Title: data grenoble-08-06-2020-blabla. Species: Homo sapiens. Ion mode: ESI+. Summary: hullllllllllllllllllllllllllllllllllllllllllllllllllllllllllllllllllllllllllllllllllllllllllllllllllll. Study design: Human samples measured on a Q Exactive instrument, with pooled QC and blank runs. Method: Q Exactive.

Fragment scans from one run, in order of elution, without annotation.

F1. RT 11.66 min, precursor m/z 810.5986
(56.0501 1)
(60.0815 8)
(71.0735 5)
(86.0968 43)
(87.1000 2)
(98.9844 3)
(104.1072 3)
(124.9998 24)
(146.9814 3)
(184.0730 100)
(185.0765 5)
(186.0776 2)
(264.2680 1)
(810.5942 60)

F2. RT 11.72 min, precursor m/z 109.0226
(67.0548 4)
(70.9424 2)
(71.9408 3)
(74.9981 6)
(77.0016 8)
(84.0034 3)
(86.0069 100)
(87.0044 19)
(89.0086 4)
(95.0121 14)
(96.0099 4)
(96.9517 3)
(98.0139 17)
(109.0225 13)

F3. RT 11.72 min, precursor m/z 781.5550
(60.0815 9)
(67.0549 3)
(71.0735 6)
(81.0705 4)
(86.0969 46)
(87.1002 5)
(95.0859 3)
(98.9846 3)
(104.1072 5)
(124.9998 25)
(146.9816 14)
(184.0731 100)
(185.0766 9)
(781.5526 89)

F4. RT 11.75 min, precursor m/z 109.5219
(72.9378 2)
(77.9992 9)
(86.0068 6)
(87.0045 100)
(90.9481 1)
(96.0097 13)

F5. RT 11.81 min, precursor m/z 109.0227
(67.0548 4)
(70.9422 2)
(71.9408 2)
(74.9981 8)
(77.0016 9)
(77.9993 2)
(84.0033 2)
(86.0069 100)
(87.0045 30)
(88.9526 2)
(95.0121 15)
(96.0096 3)
(98.0137 19)
(109.0225 8)

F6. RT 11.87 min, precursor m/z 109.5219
(68.9942 1)
(72.9375 1)
(77.9993 10)
(86.0068 6)
(87.0045 100)
(90.9484 1)
(96.0097 15)

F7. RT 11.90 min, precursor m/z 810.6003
(56.0502 1)
(60.0815 9)
(71.0736 5)
(86.0969 43)
(87.1002 2)
(95.0860 1)
(98.9844 3)
(104.1074 3)
(124.9998 25)
(146.9814 3)
(184.0731 100)
(185.0766 6)
(186.0773 2)
(810.5951 62)

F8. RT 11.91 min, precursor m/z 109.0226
(67.0549 4)
(71.9408 3)
(74.9982 7)
(77.0017 14)
(77.9994 3)
(84.0034 2)
(86.0069 100)
(87.0045 35)
(89.0088 2)
(95.0121 15)
(96.0099 5)
(96.9493 3)
(98.0138 20)
(109.0226 11)

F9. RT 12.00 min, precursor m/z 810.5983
(60.0815 10)
(71.0736 5)
(86.0969 40)
(87.1002 2)
(96.9508 1)
(98.9845 3)
(104.1071 4)
(124.9998 26)
(146.9814 3)
(184.0730 100)
(185.0766 6)
(186.0772 2)
(264.2680 1)
(810.5945 62)

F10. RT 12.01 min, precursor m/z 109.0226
(67.0547 3)
(71.9408 2)
(74.9981 3)
(77.0017 8)
(77.9993 3)
(84.0033 2)
(86.0068 100)
(87.0044 29)
(89.0086 2)
(95.0119 12)
(96.0096 4)
(96.9477 3)
(98.0138 20)
(109.0226 9)

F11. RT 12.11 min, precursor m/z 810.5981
(56.0502 1)
(60.0815 9)
(67.0549 1)
(71.0736 5)
(86.0969 44)
(87.1000 2)
(98.9845 3)
(104.1072 4)
(124.9998 27)
(146.9814 2)
(184.0731 100)
(185.0767 5)
(186.0780 2)
(810.5947 64)

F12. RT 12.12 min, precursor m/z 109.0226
(65.9928 2)
(67.0550 2)
(71.9408 2)
(74.9980 8)
(77.0016 10)
(77.9993 2)
(84.0033 3)
(86.0069 100)
(87.0045 34)
(89.0087 3)
(95.0121 14)
(96.0095 4)
(98.0138 20)
(109.0227 9)

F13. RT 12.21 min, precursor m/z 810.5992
(56.0502 1)
(60.0815 9)
(71.0735 5)
(86.0969 43)
(87.1002 2)
(98.9844 3)
(104.1072 3)
(124.9998 25)
(146.9814 3)
(184.0731 100)
(185.0766 6)
(186.0771 2)
(810.5942 62)

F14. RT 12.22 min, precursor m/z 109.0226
(67.0547 4)
(71.9407 4)
(74.9982 8)
(77.0015 8)
(77.9992 3)
(81.0702 2)
(84.0031 3)
(86.0068 100)
(87.0044 40)
(89.0088 3)
(95.0120 14)
(96.0095 5)
(98.0138 19)
(109.0225 11)

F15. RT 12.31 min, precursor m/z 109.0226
(67.0548 3)
(71.9409 3)
(74.9982 9)
(77.0015 9)
(77.9993 3)
(84.0034 2)
(86.0068 100)
(87.0045 25)
(95.0120 13)
(96.0095 4)
(96.9452 2)
(96.9517 3)
(98.0138 26)
(109.0225 8)

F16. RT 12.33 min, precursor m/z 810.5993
(56.0503 1)
(60.0815 9)
(71.0736 5)
(86.0969 39)
(87.1001 2)
(98.9844 3)
(104.1072 3)
(124.9998 24)
(146.9815 2)
(184.0731 100)
(185.0767 4)
(186.0773 2)
(810.5944 56)

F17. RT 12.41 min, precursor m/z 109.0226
(67.0549 4)
(70.9423 2)
(74.9982 6)
(77.0016 12)
(77.9993 3)
(84.0033 3)
(86.0069 100)
(87.0045 51)
(95.0121 13)
(96.0096 6)
(96.9463 2)
(96.9525 2)
(98.0138 19)
(109.0225 9)

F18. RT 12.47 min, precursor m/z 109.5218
(68.9941 1)
(72.9377 2)
(77.9992 9)
(86.0068 7)
(87.0045 100)
(96.0097 16)

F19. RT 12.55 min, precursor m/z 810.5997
(56.0502 1)
(60.0815 9)
(71.0736 5)
(86.0969 44)
(87.1002 2)
(98.9845 3)
(104.1071 4)
(124.9998 27)
(146.9814 2)
(184.0730 100)
(185.0766 5)
(186.0773 2)
(264.2681 1)
(810.5945 65)

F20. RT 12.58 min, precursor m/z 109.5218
(72.9377 2)
(77.9992 10)
(86.0068 7)
(87.0045 100)
(90.9481 1)
(96.0096 14)
(96.9519 2)
(98.0138 1)

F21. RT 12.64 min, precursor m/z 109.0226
(67.0548 6)
(71.9408 3)
(74.9981 5)
(77.0017 7)
(77.9993 3)
(81.0706 2)
(86.0069 100)
(87.0044 42)
(88.9527 2)
(95.0121 11)
(96.0099 7)
(96.9495 6)
(98.0139 26)
(109.0226 12)

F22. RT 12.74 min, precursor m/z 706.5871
(60.0815 9)
(71.0736 4)
(86.0969 37)
(87.1002 2)
(98.9844 3)
(104.1072 3)
(124.9998 23)
(184.0731 100)
(185.0765 7)
(186.0774 4)
(706.5855 21)

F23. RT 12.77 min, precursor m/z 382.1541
(55.9351 46)
(71.9299 15)
(72.9377 59)
(90.9480 34)
(96.9492 21)
(113.9639 61)
(131.9742 27)
(131.9856 16)
(141.9581 36)
(159.9688 44)
(182.9854 16)
(341.1270 100)
(359.1379 49)
(382.1536 41)

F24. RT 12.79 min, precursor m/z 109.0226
(65.9928 2)
(67.0548 3)
(71.9408 3)
(74.9981 8)
(77.0016 7)
(77.9993 5)
(81.0703 3)
(86.0068 100)
(87.0045 40)
(89.0088 5)
(95.0120 13)
(96.0097 8)
(98.0138 25)
(109.0226 12)

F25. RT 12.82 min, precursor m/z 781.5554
(57.0707 2)
(60.0815 8)
(67.0549 3)
(71.0736 6)
(81.0704 3)
(86.0969 44)
(87.1002 4)
(98.9846 3)
(104.1070 4)
(124.9998 23)
(146.9814 12)
(184.0731 87)
(185.0766 9)
(781.5516 100)

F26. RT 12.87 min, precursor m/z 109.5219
(72.9378 3)
(77.9992 8)
(86.0068 6)
(87.0045 100)
(96.0097 14)

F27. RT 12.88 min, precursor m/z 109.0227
(67.0549 4)
(71.9408 3)
(74.9982 11)
(77.0016 9)
(77.9993 4)
(84.0034 3)
(86.0069 100)
(87.0045 40)
(89.0088 3)
(95.0121 12)
(96.0093 5)
(96.9477 4)
(98.0138 22)
(109.0225 10)

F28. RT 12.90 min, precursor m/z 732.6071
(60.0815 8)
(71.0735 4)
(86.0969 37)
(87.1003 2)
(98.9845 3)
(104.1073 3)
(124.9998 25)
(184.0731 100)
(185.0766 6)

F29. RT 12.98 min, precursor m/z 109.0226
(65.9930 3)
(67.0548 3)
(70.9423 2)
(71.9409 4)
(74.9982 8)
(77.0016 9)
(77.9991 5)
(86.0069 100)
(87.0045 46)
(89.0088 5)
(95.0121 13)
(96.0096 8)
(98.0139 25)
(109.0227 8)

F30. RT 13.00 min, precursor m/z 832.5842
(56.0501 1)
(60.0815 9)
(67.0549 2)
(71.0736 5)
(79.0547 1)
(86.0969 48)
(95.0858 1)
(98.9845 4)
(104.1073 5)
(124.9998 27)
(146.9815 3)
(184.0731 100)
(185.0766 1)
(832.5806 65)

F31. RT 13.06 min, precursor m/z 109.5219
(68.9944 1)
(72.9377 2)
(77.9993 9)
(86.0069 7)
(87.0045 100)
(90.9481 1)
(96.0097 16)
(96.9527 1)

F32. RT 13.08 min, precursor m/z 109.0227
(67.0549 4)
(70.9424 3)
(74.9982 8)
(77.0017 6)
(77.9992 3)
(86.0069 100)
(87.0045 28)
(89.0087 4)
(95.0120 14)
(96.0097 6)
(96.9455 3)
(96.9520 4)
(98.0138 23)
(109.0227 8)

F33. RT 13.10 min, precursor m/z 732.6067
(60.0815 8)
(71.0736 4)
(86.0969 38)
(87.1001 2)
(98.9845 3)
(104.1073 3)
(124.9998 24)
(184.0731 100)
(185.0767 6)

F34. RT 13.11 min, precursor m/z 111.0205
(66.0391 4)
(87.0043 36)
(88.0046 100)
(95.1160 5)
(96.0095 8)
(97.0099 68)
(99.0136 8)
(111.0205 7)

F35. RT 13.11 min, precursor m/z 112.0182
(89.0025 100)
(91.0064 6)
(97.0100 13)
(98.0077 64)
(100.0115 17)

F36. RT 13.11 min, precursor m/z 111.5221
(58.9719 5)
(69.0204 5)
(78.9991 8)
(85.8882 5)
(88.0047 100)
(89.0025 28)
(97.0099 68)
(98.0076 28)
(100.0117 7)
(106.0147 7)

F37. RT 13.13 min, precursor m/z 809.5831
(56.0502 1)
(60.0815 9)
(71.0735 5)
(86.0969 43)
(87.1001 6)
(98.9845 3)
(104.1073 4)
(124.9998 26)
(126.0031 2)
(146.9814 2)
(184.0731 100)
(185.0766 14)
(186.0776 5)
(809.5761 62)

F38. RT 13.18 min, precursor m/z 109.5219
(72.9378 2)
(77.9992 9)
(86.0068 7)
(87.0045 100)
(90.9481 1)
(95.0119 1)
(96.0097 14)
(96.9511 2)
(99.0141 1)

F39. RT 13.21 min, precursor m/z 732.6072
(60.0815 9)
(71.0736 3)
(86.0969 39)
(87.1002 2)
(98.9844 3)
(104.1073 4)
(124.9998 25)
(184.0731 100)
(185.0766 7)
(186.0774 1)

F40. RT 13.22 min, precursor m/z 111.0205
(54.0717 3)
(62.0513 3)
(77.9991 4)
(87.0044 29)
(88.0047 100)
(97.0099 95)
(99.0134 7)
(100.0115 6)
(111.0204 8)

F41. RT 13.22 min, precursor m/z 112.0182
(68.9437 3)
(79.9971 6)
(88.0046 16)
(89.0024 100)
(96.9469 13)
(97.0098 13)
(98.0076 80)
(100.0111 24)
(107.0128 7)
(112.0181 7)

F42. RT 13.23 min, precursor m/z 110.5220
(72.9377 2)
(77.9992 9)
(78.9996 1)
(87.0045 100)
(88.0046 12)
(96.0097 16)
(96.9467 2)
(96.9534 1)
(97.0099 13)
(99.0141 1)

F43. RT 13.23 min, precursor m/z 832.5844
(56.0502 1)
(60.0815 9)
(67.0549 1)
(71.0735 5)
(86.0969 45)
(98.9845 3)
(104.1073 3)
(124.9998 27)
(146.9814 2)
(184.0731 100)
(185.0765 1)
(832.5798 64)

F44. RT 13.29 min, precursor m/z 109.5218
(72.9377 2)
(77.9993 8)
(86.0068 6)
(87.0045 100)
(96.0096 16)
(98.0137 1)
(99.0136 1)

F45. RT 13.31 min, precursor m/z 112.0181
(79.9973 6)
(82.0943 4)
(83.0860 4)
(88.0046 8)
(88.8602 4)
(89.0023 100)
(96.9476 4)
(97.0099 6)
(98.0075 61)
(99.9803 4)
(100.0115 20)
(107.0130 6)
(112.0182 7)

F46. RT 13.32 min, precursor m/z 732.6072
(60.0815 8)
(71.0736 4)
(86.0969 36)
(87.1001 2)
(98.9844 3)
(104.1072 3)
(124.9998 23)
(184.0731 100)
(185.0766 7)
(186.0778 1)

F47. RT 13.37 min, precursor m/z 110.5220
(72.9376 4)
(77.9993 8)
(78.9995 1)
(87.0045 100)
(88.0047 15)
(96.0096 17)
(97.0099 11)
(99.0140 2)
(106.0153 1)
(108.9585 1)

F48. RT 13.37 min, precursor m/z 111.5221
(78.9993 6)
(88.0046 100)
(89.0023 28)
(97.0099 74)
(98.0075 24)
(100.0116 10)
(106.0150 5)

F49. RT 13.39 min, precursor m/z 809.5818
(56.0502 1)
(60.0815 10)
(71.0736 5)
(86.0969 45)
(87.1002 6)
(98.9845 3)
(104.1073 3)
(124.9998 28)
(126.0032 2)
(146.9816 1)
(184.0731 100)
(185.0767 15)
(186.0776 6)
(809.5764 62)

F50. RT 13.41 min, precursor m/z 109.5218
(68.9940 1)
(72.9378 3)
(77.9992 9)
(86.0069 6)
(87.0045 100)
(95.0120 1)
(96.0096 17)
(98.0140 1)

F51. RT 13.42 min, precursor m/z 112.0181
(79.9971 5)
(88.0048 11)
(89.0024 100)
(96.9519 9)
(97.0100 9)
(98.0076 75)
(100.0118 21)
(107.0128 14)
(109.0189 5)
(112.0180 7)

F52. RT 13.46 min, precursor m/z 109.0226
(67.0549 2)
(71.9407 3)
(74.9980 6)
(77.0016 10)
(77.9993 5)
(84.0032 3)
(86.0068 100)
(87.0044 47)
(88.9529 2)
(89.0087 3)
(95.0120 12)
(96.0094 5)
(98.0137 21)
(109.0226 8)

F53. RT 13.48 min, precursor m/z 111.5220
(78.9995 8)
(84.0015 4)
(88.0046 100)
(89.0020 25)
(97.0098 87)
(98.0075 21)
(100.0114 14)
(101.9547 4)

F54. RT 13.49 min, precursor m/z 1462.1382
(56.0502 2)
(60.0815 9)
(71.0735 6)
(86.0968 41)
(87.1000 2)
(98.9844 6)
(104.1071 4)
(124.9997 28)
(184.0730 100)
(185.0764 6)
(1462.1365 23)

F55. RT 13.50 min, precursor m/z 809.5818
(60.0814 10)
(71.0735 5)
(86.0968 44)
(87.1001 6)
(98.9844 4)
(104.1072 3)
(124.9997 29)
(126.0030 2)
(127.0040 1)
(146.9814 1)
(184.0730 100)
(185.0765 16)
(186.0774 6)
(809.5752 70)

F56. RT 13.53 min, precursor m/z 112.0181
(50.9038 5)
(83.9001 4)
(88.0046 15)
(89.0023 100)
(96.9487 22)
(97.0098 11)
(98.0076 87)
(100.0115 16)
(107.0126 17)
(112.0180 10)

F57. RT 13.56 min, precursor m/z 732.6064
(60.0815 9)
(71.0735 4)
(86.0969 39)
(87.1001 2)
(98.9845 3)
(104.1073 3)
(124.9998 24)
(184.0731 100)
(185.0766 6)
(186.0771 2)

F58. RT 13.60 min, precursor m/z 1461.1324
(56.0502 2)
(60.0815 9)
(71.0736 6)
(86.0969 41)
(98.9844 5)
(104.1073 4)
(124.9998 25)
(184.0731 100)
(1461.1348 22)

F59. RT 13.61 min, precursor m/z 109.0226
(65.9929 2)
(70.9424 2)
(71.9407 3)
(74.9981 6)
(77.0015 7)
(77.9994 3)
(86.0068 100)
(87.0045 45)
(89.0085 3)
(95.0121 16)
(96.0096 4)
(96.9480 6)
(98.0138 20)
(109.0225 10)

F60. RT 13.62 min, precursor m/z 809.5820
(60.0815 10)
(71.0736 5)
(86.0969 45)
(87.1002 6)
(96.9491 1)
(98.9845 4)
(104.1073 3)
(124.9998 27)
(126.0033 2)
(146.9815 1)
(184.0731 100)
(185.0766 16)
(186.0775 6)
(809.5764 62)
